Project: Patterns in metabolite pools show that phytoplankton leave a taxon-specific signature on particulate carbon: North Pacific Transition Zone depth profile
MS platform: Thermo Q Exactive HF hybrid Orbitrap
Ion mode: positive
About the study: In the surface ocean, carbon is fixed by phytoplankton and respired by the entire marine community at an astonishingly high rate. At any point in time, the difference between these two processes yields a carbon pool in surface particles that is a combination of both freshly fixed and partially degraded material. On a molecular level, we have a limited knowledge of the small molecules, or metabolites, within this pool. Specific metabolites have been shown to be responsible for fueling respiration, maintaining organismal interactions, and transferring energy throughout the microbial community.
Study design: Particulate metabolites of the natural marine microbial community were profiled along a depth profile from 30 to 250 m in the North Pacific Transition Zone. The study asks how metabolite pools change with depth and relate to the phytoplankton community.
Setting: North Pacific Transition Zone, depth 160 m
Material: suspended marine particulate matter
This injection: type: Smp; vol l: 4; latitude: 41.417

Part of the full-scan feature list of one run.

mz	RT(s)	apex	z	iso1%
605.893	1133	4.1e4	-	-
85.077	1133	3.6e4	-	-
169.046	1136	1.4e5	-	-
157.028	1136	1.1e5	-	-
209.070	1136	7.1e4	-	-
167.050	1136	6.7e4	-	-
142.064	1136	3.7e4	-	-
95.086	1137	3.8e4	-	-
313.143	1137	3.5e4	-	-
545.940	1138	5.7e4	-	-
372.988	1138	3.5e4	-	-
504.913	1139	4.6e4	-	-
125.020	1140	1.1e5	-	-
227.535	1140	5.2e4	-	-
160.097	1140	4.5e4	-	-
410.971	1140	3.8e4	-	-
208.039	1141	6.3e4	-	-
98.995	1141	3.9e4	-	-
98.060	1142	3.5e4	-	-
104.071	1143	2.3e5	-	-
226.034	1143	7.3e4	-	-
227.539	1143	5.1e4	-	-
185.033	1143	4.9e4	-	-
148.097	1143	4.5e4	-	-
331.962	1143	4.0e4	-	-
105.954	1144	1.2e5	-	-
167.043	1144	3.4e4	-	-
139.028	1145	6.7e4	-	-
542.941	1146	1.5e5	-	-
247.166	1146	3.9e4	-	-
268.026	1146	3.9e4	-	-
629.909	1146	3.7e4	-	-
164.178	1146	3.4e4	-	-
442.869	1147	6.9e4	-	-
168.069	1147	4.7e4	-	-
97.001	1147	4.0e4	-	-
74.072	1147	3.7e4	-	-
733.852	1147	3.6e4	-	-
444.867	1148	7.0e4	-	-
225.038	1148	6.7e4	-	-
455.961	1148	4.2e4	-	-
96.056	1148	3.8e4	-	-
223.021	1148	3.8e4	-	-
120.033	1148	3.4e4	-	-
223.096	1149	4.8e4	-	-
354.939	1149	5.2e4	-	-
528.353	1149	3.7e4	-	-
129.077	1149	3.4e4	-	-
453.974	1150	4.4e4	-	-
651.880	1150	3.4e4	-	-
330.965	1150	3.4e4	-	-
184.057	1151	8.4e4	-	-
201.044	1151	5.1e4	-	-
316.995	1153	6.5e4	-	-
91.095	1153	4.1e4	-	-
100.040	1154	4.5e4	-	-
500.949	1155	9.1e4	-	-
65.012	1156	5.0e4	-	-
139.028	1157	6.6e4	-	-
115.059	1158	1.1e5	-	-
543.942	1158	9.9e4	-	-
481.940	1158	4.0e4	-	-
120.091	1158	5.2e4	-	-
185.033	1158	4.0e4	-	-
142.064	1158	3.8e4	-	-
713.880	1158	3.5e4	-	-
149.060	1159	7.3e4	-	-
163.526	1159	7.0e4	-	-
123.394	1159	5.8e4	-	-
136.022	1159	5.4e4	-	-
168.050	1159	5.4e4	-	-
119.084	1159	4.5e4	-	-
109.101	1159	3.8e4	-	-
326.844	1159	3.8e4	-	-
126.077	1159	3.6e4	-	-
113.091	1159	3.6e4	-	-
131.081	1160	3.8e4	-	-
732.855	1160	3.8e4	-	-
120.033	1160	3.6e4	-	-
76.076	1160	3.4e4	-	-
85.077	1161	4.5e4	-	-
282.973	1161	4.5e4	-	-
455.961	1161	4.3e4	-	-
181.122	1161	3.5e4	-	-
352.015	1163	4.6e4	-	-
268.026	1163	3.9e4	-	-
189.062	1164	4.9e4	-	-
148.097	1164	4.2e4	-	-
817.820	1165	4.1e4	-	-
453.974	1165	3.9e4	-	-
100.040	1165	3.9e4	-	-
257.933	1167	1.8e5	-	-
344.929	1167	5.5e4	-	-
137.071	1167	3.6e4	-	-
139.028	1167	6.2e4	-	-
123.393	1168	4.9e4	-	-
310.988	1170	3.4e4	-	-
115.060	1172	8.5e4	-	-
222.057	1172	3.7e4	-	-
102.092	1173	1.0e5	-	-
219.899	1173	8.6e4	-	-
227.539	1173	5.3e4	-	-
156.983	1173	4.4e4	-	-
84.045	1173	3.8e4	-	-
481.941	1173	3.7e4	-	-
187.999	1174	3.4e4	-	-
105.034	1175	4.1e4	-	-
410.970	1175	3.8e4	-	-
731.852	1176	3.8e4	-	-
156.138	1176	3.6e4	-	-
167.050	1176	7.8e4	-	-
273.996	1176	4.6e4	-	-
179.997	1176	4.1e4	-	-
123.964	1176	3.9e4	-	-
101.985	1177	4.0e4	-	-
126.078	1177	3.7e4	-	-
209.026	1178	6.5e4	-	-
168.069	1179	4.9e4	-	-
189.114	1179	3.9e4	-	-
324.846	1180	6.4e4	-	-
206.077	1180	3.6e4	-	-
628.909	1181	5.8e4	-	-
153.039	1185	4.4e4	-	-
124.076	1185	3.8e4	-	-
119.084	1186	3.7e4	-	-
352.014	1187	3.6e4	-	-
148.087	1188	4.4e4	-	-
185.032	1188	4.2e4	-	-
164.178	1188	3.6e4	-	-
185.095	1189	4.4e4	-	-
277.199	1190	3.6e4	-	-
222.024	1190	3.5e4	-	-
112.076	1192	3.9e4	-	-
139.028	1193	6.1e4	-	-
201.044	1193	5.8e4	-	-
111.039	1193	4.9e4	-	-
278.211	1193	4.2e4	-	-
126.078	1193	3.4e4	-	-
236.916	1194	8.5e4	-	-
193.066	1194	4.9e4	-	-
268.026	1194	3.4e4	-	-
326.844	1194	3.4e4	-	-
125.090	1195	4.0e4	-	-
168.077	1195	3.7e4	-	-
181.051	1197	8.2e4	-	-
733.853	1197	4.9e4	-	-
65.012	1197	4.4e4	-	-
154.098	1197	3.4e4	-	-
194.887	1198	5.6e4	-	-
151.098	1198	3.9e4	-	-
502.915	1199	7.8e4	-	-
156.038	1199	5.1e4	-	-
282.973	1200	3.8e4	-	-
123.393	1201	5.3e4	-	-
193.066	1202	5.5e4	-	-
207.124	1202	3.8e4	-	-
582.920	1202	3.7e4	-	-
177.055	1203	4.3e4	-	-
417.979	1203	3.9e4	-	-
97.001	1203	3.7e4	-	-
279.001	1203	1.1e5	-	-
230.140	1203	3.8e4	-	-
130.098	1203	3.7e4	-	-
98.978	1205	3.6e4	-	-
95.049	1206	6.2e4	-	-
351.018	1206	4.2e4	-	-
817.822	1206	3.6e4	-	-
164.178	1206	3.5e4	-	-
183.994	1207	6.0e4	-	-
352.015	1207	3.7e4	-	-
227.536	1208	5.1e4	-	-
148.087	1209	3.7e4	-	-
105.954	1210	1.1e5	-	-
142.048	1210	8.0e4	-	-
115.060	1210	7.0e4	-	-
313.143	1210	4.4e4	-	-
604.895	1211	4.0e4	-	-
213.094	1211	3.7e4	-	-
223.052	1212	4.1e4	-	-
142.086	1212	3.7e4	-	-
223.097	1214	4.0e4	-	-
119.084	1214	3.6e4	-	-
96.056	1215	3.4e4	-	-
584.918	1215	3.4e4	-	-
221.897	1216	8.2e4	-	-
135.066	1216	3.6e4	-	-
115.059	1219	9.8e4	-	-
121.966	1219	8.7e4	-	-
268.026	1219	3.7e4	-	-
115.060	1221	8.7e4	-	-
544.939	1221	1.2e5	-	-
227.535	1221	5.6e4	-	-
195.088	1221	3.8e4	-	-
120.982	1221	3.6e4	-	-
629.909	1221	3.6e4	-	-
222.057	1221	3.4e4	-	-
201.001	1223	3.8e4	-	-
504.913	1223	3.8e4	-	-
528.353	1223	3.6e4	-	-
168.077	1223	3.4e4	-	-
